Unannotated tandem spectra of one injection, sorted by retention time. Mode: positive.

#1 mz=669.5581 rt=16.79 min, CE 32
80.9481 (116), 83.0871 (85), 109.1002 (155), 147.1178 (132), 283.2624 (125), 293.2239 (129), 301.2136 (999), 311.2987 (138), 341.3038 (246)

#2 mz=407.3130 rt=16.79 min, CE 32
80.9480 (67), 388.3701 (28), 390.9250 (27), 407.3170 (999)

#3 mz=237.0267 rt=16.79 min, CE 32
71.0485 (83), 73.0469 (188), 76.9325 (30), 82.9442 (81), 89.0413 (32), 91.0562 (59), 93.9357 (40), 94.9440 (31), 106.9430 (165), 106.9604 (34), 107.0521 (93), 108.9594 (305), 126.9691 (41), 148.9731 (41), 150.9889 (42), 158.9944 (32), 161.0099 (43), 178.9856 (29), 189.0051 (37), 191.0201 (88), 205.0017 (27), 207.0296 (63), 207.0681 (152), 209.0304 (61), 222.9539 (48), 223.0636 (999), 223.1135 (29), 225.0787 (49)

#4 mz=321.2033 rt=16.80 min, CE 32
53.9105 (43), 68.8819 (40), 80.9481 (97), 82.9440 (48), 163.0060 (120), 188.8780 (128), 203.8677 (77), 204.8735 (120), 206.8898 (220), 218.8775 (45), 220.8683 (99), 221.8800 (63), 222.8850 (255), 225.9705 (44), 232.8639 (61), 245.1519 (47), 288.9984 (52), 289.1765 (179), 302.8075 (76), 306.9435 (248), 321.2050 (999)

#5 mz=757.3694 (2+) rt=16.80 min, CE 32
299.0629 (257), 303.8074 (102), 307.7964 (109), 359.0270 (120), 375.7347 (90), 397.9076 (87), 405.8770 (147), 429.0893 (92), 437.9262 (155), 439.9142 (375), 453.9297 (142), 512.8434 (89), 564.8529 (87), 582.8751 (112), 584.9056 (197), 594.8956 (293), 596.8948 (376), 597.8978 (161), 598.8919 (999), 599.8927 (159), 612.9009 (385), 743.8760 (116), 758.8871 (127), 771.8653 (147), 914.8452 (195), 915.8261 (103), 916.8355 (308), 917.8299 (88)

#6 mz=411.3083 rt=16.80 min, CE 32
69.9195 (189), 80.9478 (999), 110.1434 (178)

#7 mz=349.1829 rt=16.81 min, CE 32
80.9479 (20), 113.9435 (10), 139.0154 (22), 193.8460 (8), 200.8785 (23), 216.8719 (19), 218.8890 (15), 221.0427 (9), 268.9955 (11), 272.9827 (85), 276.9008 (9), 302.9451 (26), 320.9539 (32), 331.3810 (9), 349.1825 (999)

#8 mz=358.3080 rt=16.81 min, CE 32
358.3080 (999)

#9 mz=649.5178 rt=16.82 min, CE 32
59.0490 (10), 79.9949 (6), 80.9477 (11), 478.9787 (7), 649.5178 (999)

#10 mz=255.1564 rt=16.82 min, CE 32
76.9329 (152), 80.9480 (999), 81.0684 (83), 87.0804 (292), 98.9840 (168), 138.9063 (117), 166.9471 (117), 168.9249 (105), 181.1222 (122), 186.9370 (105), 195.0990 (98), 195.1371 (100), 196.9568 (175), 211.0271 (96), 212.8804 (202), 223.0941 (170), 225.0447 (95), 227.0253 (155), 241.0349 (300), 241.9904 (104)

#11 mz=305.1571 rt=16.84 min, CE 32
51.9403 (44), 67.9350 (75), 68.9427 (13), 80.9481 (10), 83.9291 (11), 84.9373 (28), 102.9483 (16), 185.8694 (16), 201.8651 (77), 202.8733 (217), 203.8797 (65), 216.8911 (42), 217.8607 (22), 218.8684 (255), 219.8758 (86), 220.8840 (345), 221.8860 (35), 230.8672 (28), 232.8852 (18), 234.9000 (55), 242.9053 (41), 248.8775 (12), 259.8424 (17), 276.8500 (20), 277.8503 (32), 290.9619 (79), 302.8014 (14), 305.1583 (999)

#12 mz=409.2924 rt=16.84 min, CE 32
80.9478 (999), 110.8844 (280), 168.8489 (305)

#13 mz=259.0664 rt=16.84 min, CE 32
80.9479 (79), 82.9444 (67), 153.0027 (30), 167.0194 (105), 170.1183 (28), 183.0145 (50), 185.0293 (315), 185.0623 (33), 197.0301 (143), 201.0250 (76), 201.8638 (56), 203.8827 (33), 213.0258 (26), 215.0401 (999), 215.0869 (49), 218.8676 (123), 219.8753 (120), 220.8824 (44), 227.0481 (70), 231.0369 (45), 245.0508 (959), 245.1083 (44)

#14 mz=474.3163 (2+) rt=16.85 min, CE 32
80.9479 (96), 82.9449 (45), 134.8998 (37), 184.0738 (61), 317.7246 (41), 474.3193 (999), 682.7784 (42), 925.6333 (164), 926.6501 (60)

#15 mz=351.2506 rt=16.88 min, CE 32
51.9404 (72), 67.9355 (105), 80.9479 (189), 84.9382 (99), 102.9484 (68), 144.9958 (57), 184.8647 (54), 200.8580 (105), 201.8670 (125), 202.8737 (749), 203.8768 (185), 216.8922 (108), 217.8621 (55), 218.8678 (759), 219.8716 (164), 220.8838 (693), 221.8857 (82), 230.8700 (111), 234.8994 (98), 258.8623 (159), 274.9806 (155), 286.9307 (92), 304.9419 (773), 305.9471 (111), 322.9565 (999), 323.9578 (158), 336.9693 (136), 340.9644 (121)

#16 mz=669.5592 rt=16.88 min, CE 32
80.9483 (76), 207.0177 (47), 301.2136 (388), 669.5651 (999)

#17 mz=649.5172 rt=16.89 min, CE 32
72.1632 (34), 72.1733 (11), 264.2722 (5), 649.5175 (999)

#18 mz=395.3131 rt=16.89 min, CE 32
80.9479 (13), 218.8654 (8), 395.3109 (999)

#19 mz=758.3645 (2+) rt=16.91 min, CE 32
184.0733 (853), 291.8032 (113), 299.0620 (251), 302.7922 (106), 303.8063 (96), 307.7981 (82), 359.0330 (90), 374.7258 (83), 405.8730 (157), 435.9182 (140), 437.9166 (122), 439.9139 (416), 440.9149 (107), 453.9285 (158), 584.8990 (101), 594.8943 (104), 595.8984 (107), 596.8989 (388), 597.8965 (84), 598.8898 (999), 599.8907 (413), 600.8948 (132), 612.8951 (148), 613.8980 (172), 755.8596 (119), 916.8373 (105), 917.8351 (157), 918.8284 (115)

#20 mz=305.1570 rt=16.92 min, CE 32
51.9404 (43), 67.9350 (63), 84.9378 (23), 102.9475 (19), 184.8645 (9), 201.8651 (86), 202.8734 (201), 203.8802 (71), 204.8864 (8), 216.8902 (29), 217.8596 (24), 218.8682 (260), 219.8756 (91), 220.8843 (325), 221.8849 (33), 230.8683 (34), 232.8811 (15), 234.8991 (52), 236.8769 (12), 242.9050 (38), 258.8440 (15), 259.8425 (14), 272.9522 (10), 276.8522 (24), 277.8493 (34), 290.9621 (86), 291.9635 (12), 305.1579 (999)

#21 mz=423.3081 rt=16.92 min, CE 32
57.0303 (19), 80.9481 (94), 82.9450 (33), 231.8700 (20), 391.2010 (27), 423.3130 (999)

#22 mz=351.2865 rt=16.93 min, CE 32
51.9403 (77), 67.9349 (95), 80.9482 (184), 84.9378 (76), 139.0156 (71), 144.9969 (57), 184.8635 (54), 200.8588 (85), 201.8644 (144), 202.8737 (674), 203.8783 (133), 216.8897 (96), 218.8679 (691), 219.8724 (150), 220.8839 (724), 221.8848 (59), 230.8686 (104), 234.9007 (97), 258.8618 (102), 272.9789 (55), 274.9783 (170), 286.9336 (93), 304.9419 (754), 305.9438 (130), 322.9558 (999), 323.9596 (141), 336.9653 (105), 340.9627 (119)

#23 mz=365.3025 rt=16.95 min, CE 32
72.0028 (18), 80.9481 (75), 90.9771 (26), 138.0542 (31), 158.9641 (28), 184.8620 (21), 195.1398 (18), 200.8587 (37), 201.8654 (30), 202.8722 (166), 203.0542 (22), 203.8799 (27), 218.8689 (346), 219.8696 (51), 220.8835 (167), 232.8854 (24), 318.9198 (114), 336.9320 (562), 337.9342 (94), 350.9480 (37), 365.3033 (999)

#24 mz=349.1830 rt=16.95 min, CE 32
76.9516 (7), 80.9474 (22), 82.9446 (8), 98.9070 (7), 139.0150 (27), 200.8787 (23), 216.8730 (19), 218.8891 (25), 272.9818 (77), 302.9477 (31), 320.9550 (30), 349.1827 (999)

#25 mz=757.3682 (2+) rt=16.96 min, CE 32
196.9715 (92), 200.5292 (91), 291.8053 (119), 297.8065 (110), 302.8052 (219), 307.8006 (112), 372.7144 (136), 374.7301 (106), 405.8804 (217), 435.9263 (100), 437.9232 (103), 439.9164 (386), 453.9304 (135), 584.8873 (205), 594.8936 (321), 596.8928 (406), 598.8904 (999), 599.8932 (181), 612.9019 (408), 769.8603 (135), 771.8834 (143), 916.8522 (389), 1441.2961 (103)

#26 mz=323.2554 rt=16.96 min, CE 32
55.9350 (52), 72.9371 (307), 84.9376 (171), 90.9484 (62), 102.9486 (131), 144.9959 (61), 163.0071 (50), 188.8585 (77), 190.8734 (448), 191.8786 (106), 204.8893 (62), 206.8684 (280), 207.8730 (121), 208.8836 (999), 209.8876 (127), 218.8648 (149), 220.8829 (149), 222.9002 (96), 224.8777 (196), 226.8954 (95), 234.8586 (96), 236.8808 (75), 248.8755 (107), 252.8745 (82), 290.9238 (153), 308.9358 (681), 309.9348 (128), 323.2533 (91)

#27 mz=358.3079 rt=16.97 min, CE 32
80.9480 (325), 119.9260 (93), 203.8743 (132), 210.1396 (106), 217.8925 (96), 251.9857 (100), 266.0044 (192), 269.2484 (231), 302.8029 (106), 333.9720 (140), 358.3030 (999)

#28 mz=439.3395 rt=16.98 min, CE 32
80.9481 (37), 184.0765 (27), 274.7884 (20), 439.3433 (999)

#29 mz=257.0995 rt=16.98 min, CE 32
80.9479 (675), 82.9449 (291), 125.0268 (452), 166.9474 (159), 180.9613 (999), 182.9401 (140), 194.9784 (329), 196.9553 (727), 197.9574 (281), 202.8853 (487), 210.9710 (920), 217.8920 (123), 218.8817 (334), 224.9884 (306), 242.9972 (146)

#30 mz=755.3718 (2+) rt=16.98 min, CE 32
112.9177 (437), 117.0887 (533), 160.2181 (454), 219.3765 (485), 237.0813 (999), 294.2252 (495), 948.3473 (600), 1027.7249 (566), 1090.1243 (534)

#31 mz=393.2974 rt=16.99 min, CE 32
80.9489 (12), 109.1012 (10), 149.0611 (12), 281.1736 (22), 302.7845 (15), 393.3012 (999)

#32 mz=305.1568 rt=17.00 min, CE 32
51.9404 (50), 67.9351 (82), 84.9376 (26), 102.9480 (21), 184.8639 (17), 185.8711 (14), 201.8656 (98), 202.8737 (240), 203.8803 (68), 215.8822 (13), 216.8884 (38), 217.8618 (20), 218.8683 (293), 219.8742 (95), 220.8838 (362), 220.9340 (13), 221.8829 (39), 230.8685 (34), 232.8843 (28), 234.9002 (61), 236.8773 (17), 242.9052 (43), 272.9521 (16), 276.8529 (12), 277.8506 (22), 290.9633 (91), 291.9631 (11), 305.1584 (999)

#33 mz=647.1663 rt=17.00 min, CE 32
60.0440 (25), 65.9883 (30), 82.0652 (79), 95.0856 (42), 146.1715 (30), 177.1312 (29), 252.2657 (94), 264.2686 (999), 265.2717 (126), 278.2829 (46), 282.2802 (126), 287.2345 (33), 288.2444 (44), 647.1679 (889)

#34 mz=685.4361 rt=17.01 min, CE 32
184.0773 (8), 316.1954 (7), 648.9714 (11), 685.4355 (999)

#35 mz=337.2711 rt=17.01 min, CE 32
51.9403 (134), 67.9348 (200), 80.9476 (87), 84.9380 (84), 189.0050 (76), 201.8647 (217), 202.8733 (689), 203.8793 (181), 208.8813 (132), 216.8876 (156), 218.8670 (999), 219.8707 (244), 220.8841 (607), 221.8859 (104), 230.8679 (115), 234.8989 (150), 242.9057 (158), 258.8628 (181), 272.9514 (135), 276.8779 (75), 290.9638 (644), 302.7890 (70), 308.9032 (172), 308.9802 (534), 320.9560 (102), 322.9188 (93), 333.1577 (108), 335.1697 (396)

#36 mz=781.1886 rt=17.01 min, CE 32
100.9319 (83), 118.1232 (205), 184.0726 (91), 781.1912 (999)

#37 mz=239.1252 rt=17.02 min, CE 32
71.0489 (290), 73.0647 (369), 89.0594 (519), 90.9768 (767), 131.1179 (999), 133.0851 (281), 207.1015 (300), 211.0294 (315), 224.9500 (384), 225.0475 (735)

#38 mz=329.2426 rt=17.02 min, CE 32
72.9380 (8), 80.9478 (22), 82.9450 (19), 84.9380 (18), 98.9843 (268), 144.9961 (19), 157.0159 (12), 174.9925 (61), 176.9897 (28), 190.8739 (14), 206.8706 (10), 208.8836 (28), 211.9074 (8), 224.8793 (10), 266.9731 (8), 282.9366 (26), 284.9429 (11), 294.9593 (26), 300.9477 (20), 329.2442 (999)

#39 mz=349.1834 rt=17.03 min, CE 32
80.9477 (12), 113.9606 (8), 139.0148 (27), 196.9728 (14), 200.8773 (27), 215.0252 (11), 216.8721 (25), 218.8892 (21), 251.9559 (9), 272.9818 (77), 285.1284 (9), 302.7751 (9), 302.9463 (34), 320.9642 (38), 349.1830 (999)

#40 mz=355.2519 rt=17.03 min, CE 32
73.0474 (132), 80.9479 (220), 82.9449 (102), 86.0967 (147), 90.9766 (88), 91.0578 (109), 285.0099 (125), 302.7721 (70), 323.2275 (601), 341.2369 (999)

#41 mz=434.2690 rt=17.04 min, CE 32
80.9482 (698), 82.9454 (311), 90.9775 (330), 138.0560 (267), 160.1445 (268), 237.0804 (999), 378.1988 (399), 388.2203 (297), 425.3009 (449)

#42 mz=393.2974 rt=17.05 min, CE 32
80.9480 (34), 95.0862 (11), 149.0261 (14), 149.0587 (22), 150.0277 (15), 281.1710 (23), 302.7791 (24), 393.3009 (999)

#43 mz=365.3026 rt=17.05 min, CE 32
80.9482 (130), 82.9443 (30), 84.9377 (32), 90.9766 (60), 93.9147 (23), 138.0548 (109), 158.9651 (29), 168.0663 (45), 178.9045 (28), 200.8575 (63), 202.8736 (255), 203.0536 (42), 203.8801 (40), 216.8909 (31), 218.8679 (540), 219.8685 (96), 220.8840 (245), 230.8656 (65), 232.8825 (44), 300.9162 (27), 310.8553 (22), 318.9201 (195), 319.9243 (44), 336.9319 (999), 337.9351 (161), 350.9441 (43), 365.3029 (599)

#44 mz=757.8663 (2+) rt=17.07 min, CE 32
184.0734 (995), 291.8015 (126), 297.8060 (83), 303.8022 (108), 308.8051 (71), 314.7869 (72), 372.7141 (98), 374.7292 (146), 397.9030 (110), 405.8738 (163), 435.9149 (97), 439.9166 (402), 449.9236 (98), 453.9250 (119), 584.9111 (128), 594.8973 (269), 595.8905 (92), 596.8884 (302), 598.8951 (999), 599.8866 (308), 612.9042 (410), 613.9068 (104), 725.5843 (114), 916.8306 (249), 917.8446 (116), 1492.0149 (507), 1493.0156 (444), 1493.9105 (166)

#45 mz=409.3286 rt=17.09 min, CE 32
409.0741 (6), 409.3287 (999)

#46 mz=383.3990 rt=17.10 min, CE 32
80.9479 (999), 351.2601 (673), 369.2668 (898)

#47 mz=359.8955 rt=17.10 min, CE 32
62.6883 (996), 90.0751 (999), 110.5265 (834), 127.3574 (950)

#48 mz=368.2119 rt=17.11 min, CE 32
57.0702 (202), 80.9481 (435), 82.9451 (267), 131.0940 (439), 155.9623 (368), 159.9884 (223), 171.9944 (261), 172.0261 (234), 184.0734 (999), 190.0045 (592), 200.0281 (208), 214.0420 (183), 252.2345 (195), 266.9821 (240), 283.1782 (765), 309.2810 (291), 312.1758 (220), 366.2017 (309)

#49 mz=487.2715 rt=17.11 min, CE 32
80.9477 (486), 164.9859 (283), 174.9683 (148), 192.9802 (999), 367.2286 (425), 369.3356 (917), 385.2385 (849), 408.0070 (138), 441.2717 (261)

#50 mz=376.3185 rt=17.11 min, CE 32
80.9478 (85), 82.9440 (43), 90.9769 (212), 158.9648 (53), 266.9823 (58), 296.9517 (97), 316.9613 (49), 346.9152 (53), 348.4170 (61), 376.3224 (999)

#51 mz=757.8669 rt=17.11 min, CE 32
184.0754 (999), 267.8588 (181), 291.8020 (235), 372.1520 (180), 435.9216 (208), 439.9175 (435), 453.9264 (242), 579.7039 (188), 598.8901 (431)

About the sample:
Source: Homo sapiens
Instrument: Thermo Q Exactive HF-X Orbitrap
Study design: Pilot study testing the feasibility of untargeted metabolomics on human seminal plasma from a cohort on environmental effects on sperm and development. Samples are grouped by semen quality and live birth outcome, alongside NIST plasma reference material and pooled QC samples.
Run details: material: seminal plasma; clinical group: low semen quality; birth outcome: Not-live birth; seminal quality: LSQ
Data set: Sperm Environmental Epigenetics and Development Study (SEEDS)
